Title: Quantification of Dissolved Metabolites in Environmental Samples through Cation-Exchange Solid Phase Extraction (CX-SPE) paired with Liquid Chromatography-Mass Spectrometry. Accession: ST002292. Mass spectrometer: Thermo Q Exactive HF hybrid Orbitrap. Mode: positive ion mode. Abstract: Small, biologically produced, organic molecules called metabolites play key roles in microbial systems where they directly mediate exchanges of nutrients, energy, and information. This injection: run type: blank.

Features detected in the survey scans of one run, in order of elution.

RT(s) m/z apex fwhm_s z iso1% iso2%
182 155.082 1.4e4 10 - - -
183 82.049 1.8e4 7 - - -
183 73.065 1.7e4 12 - - -
184 96.058 1.8e4 21 - - -
184 170.027 1.7e4 16 - - -
184 202.108 1.6e4 15 - - -
185 289.249 1.9e4 20 - - -
185 191.129 1.7e4 5 - - -
185 195.113 1.7e4 8 - - -
186 80.948 6.5e4 310 - - -
186 216.124 1.5e4 14 - - -
186 237.076 1.5e4 8 - - -
186 383.134 1.4e4 10 - - -
186 61.049 1.4e4 4 - - -
186 167.118 1.3e4 8 - - -
187 524.216 1.7e4 19 - - -
187 140.986 1.4e4 16 - - -
187 124.112 1.3e4 8 - - -
188 82.945 2.5e4 246 - - -
188 216.066 2.3e4 49 - - -
188 113.046 1.5e4 10 - - -
189 175.039 8.8e4 16 - - -
189 131.075 5.7e4 13 - - -
189 315.158 1.8e4 6 - - -
189 156.138 1.7e4 15 - - -
189 388.197 1.5e4 13 - - -
189 258.243 1.5e4 7 - - -
189 141.066 1.5e4 16 - - -
190 202.217 1.6e4 8 - - -
193 148.097 2.1e4 21 - - -
193 247.166 2.0e4 24 - - -
193 286.201 1.7e4 12 - - -
193 319.055 1.5e4 11 - - -
193 316.175 1.3e4 22 - - -
194 340.123 2.3e4 41 - - -
194 111.081 1.5e4 13 - - -
194 165.139 1.3e4 8 - - -
195 155.087 2.1e4 61 - - -
195 536.165 1.9e4 9 - - -
195 143.118 1.7e4 7 - - -
195 335.159 1.6e4 8 - - -
195 105.034 2.3e4 9 - - -
195 406.204 1.6e4 17 - - -
195 461.139 1.6e4 10 - - -
195 647.459 1.5e4 5 - - -
195 283.166 1.3e4 7 - - -
196 695.146 2.2e4 11 - - -
196 304.176 1.8e4 5 - - -
196 158.118 1.6e4 14 - - -
197 161.096 2.5e4 204 - - -
197 227.201 2.0e4 20 - - -
197 230.118 1.7e4 20 - - -
197 185.129 1.5e4 25 - - -
197 191.129 1.4e4 6 - - -
198 239.176 5.7e4 36 - - -
198 312.041 2.6e4 96 - - -
198 708.512 2.2e4 58 - - -
198 170.078 1.8e4 16 - - -
198 216.124 1.5e4 6 - - -
198 135.044 1.4e4 14 - - -
199 299.160 1.8e4 17 - - -
199 145.097 1.7e4 25 - - -
200 78.956 1.5e4 9 - - -
201 151.033 2.8e4 93 - - -
201 182.190 2.2e4 16 - - -
202 251.985 2.4e4 130 - - -
202 358.234 2.2e4 66 - - -
202 344.228 1.8e4 9 - - -
203 339.264 2.8e4 203 - - -
203 335.978 2.1e4 89 - - -
204 399.347 2.2e4 142 - - -
204 144.928 2.1e4 57 - - -
204 298.176 1.9e4 25 - - -
204 135.032 1.5e4 7 - - -
205 129.102 9.3e4 4 - - -
205 117.066 6.2e4 12 - - -
205 117.103 6.0e4 5 - - -
205 154.098 5.4e4 5 - - -
205 101.108 5.3e4 5 - - -
205 100.087 4.9e4 6 - - -
205 168.113 4.8e4 24 - - -
205 336.326 4.7e4 162 - - -
205 156.077 3.6e4 30 - - -
205 140.118 3.5e4 8 - - -
205 131.082 3.3e4 6 - - -
205 354.337 2.9e4 36 - - -
205 141.102 2.8e4 28 - - -
205 97.084 2.6e4 27 - - -
205 141.114 2.4e4 22 - - -
205 132.056 2.3e4 145 - - -
205 289.176 2.3e4 28 - - -
205 439.211 2.3e4 27 - - -
205 164.093 2.2e4 65 - - -
205 102.055 2.0e4 72 - - -
205 198.112 1.9e4 12 - - -
205 245.150 1.6e4 7 - - -
205 190.098 1.5e4 11 - - -
206 106.066 4.0e4 9 - - -
206 144.081 3.9e4 14 - - -
206 70.041 3.3e4 14 - - -
206 134.097 2.6e4 21 - - -
206 108.045 2.5e4 24 - - -
206 438.179 2.3e4 22 - - -
206 140.143 2.3e4 65 - - -
206 493.327 2.1e4 87 - - -
206 170.027 1.9e4 21 - - -
206 113.046 1.8e4 52 - - -
206 180.113 1.8e4 9 - - -
206 219.047 1.6e4 20 - - -
207 112.062 9.3e4 12 - - -
207 96.056 8.0e4 14 - - -
207 107.061 7.4e4 13 - - -
207 120.056 5.4e4 11 - - -
207 474.145 2.9e4 17 - - -
207 85.051 2.7e4 9 - - -
207 86.097 2.6e4 77 - - -
207 318.300 2.4e4 230 - - -
208 220.170 2.3e4 38 - - -
208 717.127 1.9e4 20 - - -
208 73.065 1.5e4 8 - - -
209 120.081 3.5e4 26 - - -
209 121.076 1.9e4 16 - - -
209 193.159 1.5e4 9 - - -
210 140.986 2.1e4 13 - - -
210 111.075 1.8e4 5 - - -
210 78.956 1.7e4 11 - - -
211 255.207 2.1e4 71 - - -
211 226.128 1.8e4 9 - - -
211 164.118 1.7e4 21 - - -
211 101.080 1.6e4 20 - - -
212 131.082 1.6e4 6 - - -
212 154.080 8.4e4 24 - - -
212 208.170 2.7e4 260 - - -
212 213.160 2.6e4 117 - - -
212 179.064 2.2e4 69 - - -
212 100.051 2.2e4 71 - - -
212 647.458 2.0e4 8 - - -
212 158.081 1.9e4 42 - - -
212 216.067 1.8e4 10 - - -
212 77.039 1.6e4 12 - - -
213 405.054 8.1e4 387 - - -
213 209.102 7.0e4 19 - - -
213 292.015 6.8e4 297 - - -
213 126.078 4.1e4 32 - - -
213 130.061 2.8e4 6 - - -
213 369.101 2.4e4 24 - - -
213 124.112 2.0e4 43 - - -
213 150.092 1.8e4 7 - - -
213 197.017 1.7e4 8 - - -
213 182.190 1.6e4 14 - - -
213 240.233 1.6e4 11 - - -
213 192.138 1.6e4 8 - - -
213 88.022 1.5e4 8 - - -
213 111.081 1.4e4 7 - - -
214 355.102 2.6e4 141 - - -
214 467.147 2.1e4 21 - - -
214 119.086 1.9e4 45 - - -
214 164.136 1.7e4 15 - - -
214 152.071 1.7e4 41 - - -
214 156.138 1.4e4 8 - - -
214 340.348 1.2e4 8 - - -
215 156.954 3.8e4 7 - - -
215 315.158 1.8e4 10 - - -
216 103.087 9.1e4 4 - - -
216 178.986 1.9e4 5 - - -
216 398.265 1.7e4 16 - - -
216 152.107 1.7e4 8 - - -
216 94.046 1.7e4 7 - - -
216 127.062 1.7e4 23 - - -
216 222.149 1.5e4 14 - - -
216 178.098 1.4e4 13 - - -
217 368.042 3.9e4 8 - - -
217 579.130 2.9e4 7 - - -
217 300.202 1.9e4 5 - - -
218 371.327 2.3e4 35 - - -
218 135.067 2.0e4 25 - - -
218 218.211 1.9e4 54 - - -
218 215.103 1.7e4 9 - - -
218 100.040 1.5e4 10 - - -
218 94.053 1.4e4 16 - - -
219 484.058 3.1e4 68 - - -
219 61.049 2.1e4 72 - - -
219 163.087 1.3e4 9 - - -
220 695.145 2.8e4 159 - - -
220 252.138 2.2e4 49 - - -
220 299.160 2.1e4 10 - - -
220 113.060 2.0e4 44 - - -
220 383.134 1.9e4 25 - - -
220 217.107 1.8e4 13 - - -
220 388.197 1.6e4 12 - - -
220 240.123 1.5e4 15 - - -
221 220.170 2.0e4 36 - - -
221 410.374 2.0e4 23 - - -
221 281.150 1.7e4 8 - - -
221 371.229 1.7e4 24 - - -
222 173.100 7.0e4 8 - - -
222 148.112 2.7e4 208 - - -
222 174.106 2.3e4 7 - - -
222 210.185 2.3e4 70 - - -
222 141.066 2.1e4 24 - - -
